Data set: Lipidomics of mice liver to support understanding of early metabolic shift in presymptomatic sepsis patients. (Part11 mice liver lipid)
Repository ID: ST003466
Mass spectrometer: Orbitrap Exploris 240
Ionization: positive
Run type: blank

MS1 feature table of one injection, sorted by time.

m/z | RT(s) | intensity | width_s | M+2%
972.721 | 1055 | 4.9e4 | 5 | -
699.516 | 1055 | 4.5e4 | 3 | -
836.622 | 1056 | 9.1e4 | 5 | -
803.590 | 1056 | 9.0e4 | 20 | -
759.672 | 1056 | 7.6e4 | 43 | -
784.575 | 1056 | 6.9e4 | 5 | -
226.159 | 1056 | 5.6e4 | 83 | -
1048.801 | 1056 | 5.1e4 | 10 | -
624.138 | 1056 | 7.5e4 | 12 | -
734.528 | 1056 | 6.1e4 | 19 | -
445.346 | 1056 | 4.7e4 | 12 | -
798.924 | 1056 | 4.5e4 | 10 | -
267.132 | 1056 | 4.5e4 | 11 | -
818.594 | 1057 | 9.9e4 | 33 | -
783.575 | 1057 | 7.2e4 | 7 | -
1014.752 | 1057 | 5.6e4 | 12 | -
406.389 | 1057 | 5.5e4 | 24 | -
809.591 | 1057 | 5.3e4 | 5 | -
764.895 | 1057 | 4.8e4 | 5 | -
760.550 | 1058 | 1.0e5 | 17 | -
777.575 | 1058 | 8.2e4 | 13 | -
735.538 | 1058 | 8.0e4 | 14 | -
521.830 | 1058 | 6.3e4 | 46 | -
477.302 | 1058 | 6.2e4 | 53 | -
505.863 | 1058 | 4.9e4 | 7 | -
953.375 | 1058 | 4.6e4 | 5 | -
762.560 | 1058 | 8.2e4 | 17 | -
695.521 | 1058 | 5.8e4 | 17 | -
229.180 | 1058 | 5.7e4 | 36 | -
339.345 | 1058 | 5.4e4 | 36 | -
656.494 | 1058 | 5.3e4 | 14 | -
700.520 | 1058 | 4.5e4 | 5 | -
792.576 | 1059 | 6.9e4 | 12 | -
728.537 | 1059 | 6.7e4 | 9 | -
1159.356 | 1059 | 5.5e4 | 16 | -
936.895 | 1060 | 1.6e5 | 7 | -
941.851 | 1060 | 1.1e5 | 5 | -
992.958 | 1060 | 1.1e5 | 7 | -
861.630 | 1060 | 5.9e4 | 5 | -
607.960 | 1060 | 5.7e4 | 24 | -
760.390 | 1060 | 5.1e4 | 7 | -
578.938 | 1060 | 5.1e4 | 11 | -
408.919 | 1060 | 5.0e4 | 7 | -
786.577 | 1060 | 6.2e4 | 5 | -
513.824 | 1060 | 4.8e4 | 7 | -
1101.315 | 1061 | 5.4e4 | 28 | -
363.310 | 1061 | 5.1e4 | 39 | -
743.545 | 1062 | 9.3e4 | 39 | -
895.333 | 1062 | 7.9e4 | 24 | -
1043.773 | 1062 | 6.0e4 | 5 | -
780.573 | 1062 | 5.8e4 | 7 | -
1010.744 | 1062 | 5.5e4 | 4 | -
703.214 | 1062 | 5.2e4 | 15 | -
474.380 | 1062 | 5.0e4 | 11 | -
665.460 | 1062 | 4.9e4 | 12 | -
522.204 | 1062 | 4.9e4 | 9 | -
311.929 | 1062 | 4.8e4 | 7 | -
844.618 | 1062 | 4.6e4 | 5 | -
864.638 | 1062 | 6.1e4 | 7 | -
796.085 | 1062 | 6.0e4 | 8 | -
497.424 | 1062 | 5.8e4 | 16 | -
789.244 | 1062 | 5.6e4 | 7 | -
674.504 | 1062 | 5.5e4 | 36 | -
1034.822 | 1062 | 5.5e4 | 9 | -
767.062 | 1062 | 5.0e4 | 5 | -
1014.752 | 1062 | 4.9e4 | 6 | -
740.885 | 1062 | 4.8e4 | 7 | -
820.602 | 1063 | 9.1e4 | 12 | -
914.679 | 1063 | 6.5e4 | 8 | -
643.819 | 1063 | 6.1e4 | 7 | -
659.480 | 1063 | 5.9e4 | 16 | -
830.607 | 1063 | 5.3e4 | 4 | -
541.451 | 1063 | 4.8e4 | 15 | -
1008.729 | 1063 | 4.6e4 | 13 | -
950.910 | 1064 | 1.2e5 | 7 | -
1006.974 | 1064 | 7.9e4 | 7 | -
856.636 | 1064 | 7.4e4 | 30 | -
788.578 | 1064 | 6.7e4 | 20 | -
653.407 | 1064 | 4.8e4 | 10 | -
726.532 | 1064 | 9.0e4 | 11 | -
792.084 | 1064 | 5.4e4 | 4 | -
743.677 | 1065 | 8.1e4 | 7 | -
516.374 | 1065 | 5.8e4 | 30 | -
608.385 | 1065 | 5.8e4 | 49 | -
855.971 | 1065 | 5.4e4 | 5 | -
907.671 | 1065 | 4.6e4 | 6 | -
933.693 | 1066 | 7.0e4 | 61 | -
672.526 | 1066 | 6.1e4 | 39 | -
848.628 | 1066 | 5.4e4 | 8 | -
1091.743 | 1066 | 4.7e4 | 6 | -
638.656 | 1066 | 8.8e4 | 276 | -
515.891 | 1066 | 5.0e4 | 20 | -
760.550 | 1067 | 7.0e4 | 5 | -
844.617 | 1067 | 6.1e4 | 3 | -
786.576 | 1067 | 4.8e4 | 5 | -
817.942 | 1068 | 1.2e5 | 13 | -
682.514 | 1068 | 6.1e4 | 10 | -
595.372 | 1068 | 5.2e4 | 13 | -
466.374 | 1068 | 5.1e4 | 27 | -
1101.814 | 1068 | 4.8e4 | 7 | -
469.296 | 1068 | 6.3e4 | 41 | -
587.868 | 1068 | 5.6e4 | 35 | -
675.758 | 1068 | 5.1e4 | 8 | -
875.319 | 1068 | 5.1e4 | 20 | -
379.917 | 1068 | 4.9e4 | 11 | -
769.563 | 1069 | 8.3e4 | 5 | -
798.927 | 1069 | 7.7e4 | 5 | -
695.521 | 1069 | 6.6e4 | 9 | -
835.617 | 1070 | 6.9e4 | 16 | -
1063.785 | 1070 | 6.8e4 | 32 | -
734.048 | 1070 | 6.1e4 | 8 | -
909.555 | 1070 | 4.9e4 | 21 | -
372.184 | 1070 | 4.8e4 | 10 | -
615.454 | 1070 | 4.6e4 | 5 | -
557.348 | 1070 | 7.1e4 | 9 | -
832.608 | 1070 | 6.9e4 | 6 | -
779.580 | 1070 | 6.7e4 | 17 | -
704.780 | 1070 | 4.9e4 | 8 | -
746.560 | 1071 | 7.7e4 | 18 | -
927.688 | 1071 | 6.9e4 | 17 | -
702.214 | 1071 | 6.5e4 | 22 | -
876.531 | 1071 | 6.0e4 | 121 | -
991.734 | 1071 | 5.9e4 | 8 | -
584.438 | 1071 | 5.8e4 | 76 | -
601.472 | 1071 | 5.1e4 | 4 | -
585.477 | 1071 | 4.9e4 | 15 | -
812.595 | 1072 | 5.1e4 | 5 | -
252.951 | 1072 | 4.7e4 | 10 | -
964.925 | 1072 | 8.3e4 | 8 | -
692.836 | 1072 | 6.3e4 | 29 | -
969.882 | 1072 | 6.2e4 | 5 | -
803.589 | 1073 | 1.0e5 | 4 | -
1020.990 | 1073 | 7.5e4 | 5 | -
757.555 | 1073 | 6.1e4 | 10 | -
322.210 | 1073 | 5.8e4 | 47 | -
551.345 | 1073 | 5.8e4 | 20 | -
485.388 | 1073 | 5.2e4 | 4 | -
981.597 | 1073 | 4.6e4 | 19 | -
1043.772 | 1074 | 6.9e4 | 20 | -
753.217 | 1074 | 4.8e4 | 5 | -
659.514 | 1074 | 4.6e4 | 3 | -
914.347 | 1074 | 7.3e4 | 47 | -
741.547 | 1074 | 5.0e4 | 18 | -
585.443 | 1075 | 8.3e4 | 36 | -
573.360 | 1075 | 5.8e4 | 38 | -
500.379 | 1075 | 5.5e4 | 26 | -
761.558 | 1075 | 5.1e4 | 6 | -
686.203 | 1075 | 4.7e4 | 9 | -
578.939 | 1075 | 4.6e4 | 3 | -
718.530 | 1076 | 7.0e4 | 16 | -
840.625 | 1076 | 6.8e4 | 42 | -
719.536 | 1076 | 6.2e4 | 14 | -
799.588 | 1076 | 5.5e4 | 5 | -
774.902 | 1076 | 4.9e4 | 4 | -
236.167 | 1076 | 4.8e4 | 3 | -
740.883 | 1076 | 7.4e4 | 38 | -
607.959 | 1076 | 5.6e4 | 13 | -
585.109 | 1077 | 7.7e4 | 5 | -
934.027 | 1077 | 6.8e4 | 5 | -
875.986 | 1077 | 6.7e4 | 24 | -
499.816 | 1077 | 5.5e4 | 21 | -
953.041 | 1077 | 5.1e4 | 11 | -
475.415 | 1077 | 5.0e4 | 5 | -
964.780 | 1077 | 4.8e4 | 4 | -
856.637 | 1077 | 1.1e5 | 10 | -
777.235 | 1077 | 8.3e4 | 14 | -
779.576 | 1077 | 7.8e4 | 7 | -
661.495 | 1077 | 6.3e4 | 53 | -
665.460 | 1077 | 5.5e4 | 29 | -
494.442 | 1077 | 5.4e4 | 27 | -
340.931 | 1077 | 5.1e4 | 9 | -
849.631 | 1077 | 4.9e4 | 10 | -
546.831 | 1077 | 4.7e4 | 9 | -
749.548 | 1078 | 6.9e4 | 39 | -
535.335 | 1078 | 6.8e4 | 41 | -
808.592 | 1078 | 5.6e4 | 5 | -
1077.767 | 1078 | 5.6e4 | 3 | -
717.522 | 1078 | 4.9e4 | 5 | -
796.582 | 1079 | 9.1e4 | 17 | -
830.609 | 1079 | 7.2e4 | 8 | -
756.556 | 1079 | 6.6e4 | 12 | -
818.592 | 1079 | 8.3e4 | 5 | -
604.456 | 1079 | 8.0e4 | 30 | -
735.537 | 1079 | 6.1e4 | 8 | -
787.078 | 1079 | 6.1e4 | 5 | -
1072.794 | 1079 | 5.4e4 | 11 | -
541.451 | 1079 | 4.6e4 | 18 | -
762.561 | 1080 | 8.5e4 | 14 | -
726.532 | 1080 | 5.8e4 | 8 | -
587.868 | 1080 | 5.5e4 | 5 | -
1010.744 | 1080 | 4.7e4 | 5 | -
801.588 | 1081 | 5.9e4 | 7 | -
731.036 | 1081 | 5.0e4 | 7 | -
1100.816 | 1081 | 4.6e4 | 5 | -
794.582 | 1081 | 6.1e4 | 14 | -
757.557 | 1081 | 5.9e4 | 6 | -
876.639 | 1081 | 5.4e4 | 10 | -
1101.816 | 1081 | 5.3e4 | 7 | -
339.345 | 1081 | 5.3e4 | 13 | -
406.389 | 1081 | 5.0e4 | 7 | -
